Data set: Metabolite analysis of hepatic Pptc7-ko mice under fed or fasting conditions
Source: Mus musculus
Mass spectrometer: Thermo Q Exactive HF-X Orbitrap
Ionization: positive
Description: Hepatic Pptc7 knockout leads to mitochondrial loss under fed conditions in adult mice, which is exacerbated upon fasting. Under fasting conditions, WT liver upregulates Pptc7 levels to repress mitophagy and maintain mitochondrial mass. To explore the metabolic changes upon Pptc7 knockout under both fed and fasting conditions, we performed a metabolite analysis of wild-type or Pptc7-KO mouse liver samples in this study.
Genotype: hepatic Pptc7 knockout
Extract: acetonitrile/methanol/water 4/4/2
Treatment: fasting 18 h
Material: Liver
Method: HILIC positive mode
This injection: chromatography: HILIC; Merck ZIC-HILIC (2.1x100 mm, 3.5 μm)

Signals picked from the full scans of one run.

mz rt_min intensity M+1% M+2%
79.9902 10.62 5.2e5 - -
316.9817 10.62 4.9e5 - -
192.1228 10.62 4.2e5 - -
694.3787 10.62 4.0e5 56 -
871.1853 10.62 4.0e5 - -
345.1872 10.62 3.6e5 - -
623.2253 10.62 3.6e5 - -
582.0600 10.63 2.4e6 17 -
562.0957 10.63 2.3e6 15 -
212.0949 10.63 1.7e6 10 -
136.0616 10.63 1.7e6 - -
274.1101 10.63 1.6e6 16 -
849.2052 10.63 1.3e6 30 -
348.0695 10.63 1.3e6 - -
111.0242 10.63 8.4e5 - -
558.2432 10.63 4.4e5 - -
437.1007 10.63 3.7e5 - -
321.1046 10.63 3.4e5 - -
133.0429 10.63 3.1e5 - -
617.2085 10.63 3.0e5 - -
215.1023 10.64 3.0e6 9 -
188.0041 10.64 1.7e6 - -
579.2612 10.64 1.4e6 25 -
368.1113 10.64 1.3e6 - -
273.1076 10.64 1.1e6 - -
772.4718 10.64 9.7e5 51 -
349.1169 10.64 7.6e5 - -
290.4550 10.64 6.5e5 - -
358.1850 10.64 6.4e5 28 -
180.0876 10.64 3.7e5 - -
289.8093 10.64 3.5e5 - -
182.0842 10.64 3.3e5 - -
227.1023 10.65 3.2e6 11 -
897.2146 10.65 1.9e6 38 -
96.0447 10.65 1.0e6 - -
344.0903 10.65 9.6e5 - -
309.1280 10.65 9.2e5 - -
919.1967 10.65 5.4e5 - -
247.0933 10.65 5.1e5 - -
267.0946 10.65 4.6e5 - -
174.0870 10.65 4.5e5 - -
758.5676 10.65 4.2e5 43 -
114.0914 10.65 4.1e5 - -
652.0520 10.65 3.0e5 - -
630.0698 10.66 3.2e6 17 -
144.0653 10.66 2.9e6 - -
405.0086 10.66 2.1e6 - -
132.0655 10.66 1.7e6 - -
168.0652 10.66 1.0e6 - -
625.1141 10.66 9.8e5 33 -
115.0503 10.66 9.2e5 - -
422.0351 10.66 7.4e5 - -
266.1229 10.66 7.1e5 - -
157.0606 10.66 6.9e5 - -
393.1680 10.66 6.2e5 - -
303.1369 10.66 6.1e5 - -
426.9907 10.66 5.9e5 - -
213.1230 10.66 4.9e5 - -
318.1656 10.66 4.4e5 - -
164.0915 10.66 4.0e5 - -
597.2175 10.66 3.9e5 - -
646.0415 10.66 3.4e5 - -
470.1430 10.66 3.4e5 - -
315.1293 10.66 3.3e5 - -
572.0667 10.66 3.0e5 - -
382.1702 10.66 3.0e5 - -
362.2165 10.67 3.2e6 - -
233.1239 10.67 2.1e6 11 -
126.0549 10.67 9.3e5 - -
937.1522 10.67 8.2e5 52 -
386.0676 10.67 6.3e5 - -
98.0603 10.67 4.9e5 - -
357.1740 10.67 3.7e5 - -
175.1074 10.67 3.6e5 - -
97.0287 10.67 3.6e5 - -
915.1706 10.68 3.6e6 32 18
247.1651 10.68 4.5e5 - -
288.1913 10.68 3.5e5 - -
535.1632 10.68 3.3e5 - -
754.1566 10.69 7.3e5 34 -
190.1256 10.69 5.1e5 - -
307.7365 10.70 8.1e5 - -
308.4397 10.70 7.9e5 - -
142.0320 10.70 6.2e5 - -
162.0216 10.71 1.7e6 - -
169.9854 10.71 1.5e6 - -
76.0220 10.71 9.0e5 - -
233.0586 10.72 2.8e6 10 -
100.0218 10.72 2.3e6 - -
291.0639 10.72 9.5e5 - -
309.4173 10.72 6.6e5 - -
306.7723 10.72 6.3e5 - -
177.0324 10.72 6.2e5 - -
245.0587 10.72 6.1e5 - -
340.0802 10.72 5.5e5 - -
653.1212 10.72 4.1e5 - -
613.1578 10.72 3.7e5 - -
374.0357 10.72 3.5e5 - -
166.0532 10.72 3.1e5 - -
102.0552 10.73 2.2e6 - -
306.0745 10.73 1.1e6 - -
125.0710 10.73 1.0e6 - -
146.6409 10.73 9.2e5 - -
147.5136 10.73 9.0e5 - -
290.0798 10.73 7.5e5 - -
80.0499 10.73 7.4e5 - -
225.0533 10.73 4.8e5 - -
129.6877 10.73 4.7e5 - -
322.0694 10.73 4.2e5 - -
130.4134 10.73 3.8e5 - -
112.0394 10.73 3.4e5 - -
356.0750 10.73 3.2e5 - -
637.1563 10.74 1.0e6 28 -
131.0470 10.74 9.4e5 - -
203.1387 10.75 2.6e6 - -
346.0462 10.75 2.0e6 - -
790.1025 10.75 1.1e6 23 -
809.5212 10.75 1.1e6 44 -
659.1372 10.75 9.3e5 21 -
334.1850 10.75 5.5e5 - -
619.2999 10.75 4.5e5 - -
492.1063 10.75 4.0e5 - -
348.0433 10.75 3.2e5 - -
169.0580 10.76 3.8e6 6 -
161.0918 10.76 1.6e6 - -
292.1748 10.76 1.1e6 - -
352.0541 10.76 8.4e5 - -
230.1130 10.76 5.3e5 - -
561.2796 10.76 3.1e5 - -
275.1595 10.77 2.8e6 12 -
205.0815 10.77 7.0e5 - -
107.0606 10.77 4.7e5 - -
190.1182 10.78 3.2e6 6 -
330.2629 10.78 1.5e6 20 -
133.0736 10.78 1.2e6 - -
104.9925 10.78 7.2e5 - -
191.0399 10.78 5.9e5 - -
185.0320 10.78 5.2e5 - -
255.0641 10.78 4.1e5 - -
104.0708 10.79 2.0e6 - -
225.2069 10.79 9.1e5 - -
261.1261 10.79 8.9e5 - -
274.2735 10.79 8.7e5 - -
212.1001 10.79 8.7e5 - -
173.0918 10.79 8.2e5 - -
241.0483 10.79 7.5e5 - -
127.0866 10.79 4.3e5 - -
554.0769 10.79 3.2e5 - -
84.0812 10.79 3.0e5 - -
721.5050 10.80 8.9e5 - -
620.0988 10.80 8.4e5 - -
401.0603 10.80 4.4e5 - -
146.9804 10.80 4.3e5 - -
348.2008 10.81 3.4e6 - -
233.1127 10.81 2.3e6 - -
134.1174 10.81 1.8e6 - -
144.9820 10.81 8.7e5 - -
147.0890 10.82 1.3e6 - -
319.5871 10.82 8.8e5 - -
128.0818 10.82 7.4e5 - -
150.0944 10.82 7.2e5 - -
90.0917 10.82 6.3e5 - -
240.0949 10.82 3.0e5 - -
396.1675 10.82 3.1e6 17 -
130.0608 10.82 2.5e6 - -
86.0605 10.82 1.4e6 - -
218.1132 10.82 8.4e5 - -
474.1446 10.82 4.6e5 - -
241.1066 10.82 3.2e5 - -
87.0445 10.82 3.1e5 - -
319.1495 10.83 3.2e6 14 -
318.5580 10.83 1.5e6 13 -
317.8187 10.83 1.2e6 - -
146.0446 10.84 9.1e5 - -
349.2037 10.84 5.6e5 - -
259.1171 10.84 4.1e5 - -
364.2223 10.84 3.6e5 - -
381.1582 10.85 3.0e6 15 -
380.1544 10.85 2.3e6 - -
97.0287 10.85 1.8e6 - -
347.1554 10.85 1.7e6 - -
169.9856 10.85 1.1e6 - -
260.0945 10.85 1.0e6 30 -
332.1559 10.85 5.9e5 - -
576.0729 10.85 5.4e5 - -
87.0557 10.85 4.3e5 - -
274.1757 10.85 3.2e5 - -
307.0321 10.85 3.2e5 - -
426.9906 10.86 1.2e6 - -
809.0110 10.86 1.1e6 28 -
642.0929 10.86 1.0e6 - -
611.0254 10.86 9.1e5 - -
292.1207 10.86 6.9e5 - -
567.0614 10.86 5.3e5 - -
699.1148 10.86 5.1e5 - -
605.0164 10.86 3.6e5 - -
358.1853 10.87 4.0e6 21 -
144.1018 10.87 2.3e6 10 -
552.0618 10.87 2.1e6 15 -
331.1856 10.87 1.9e6 15 -
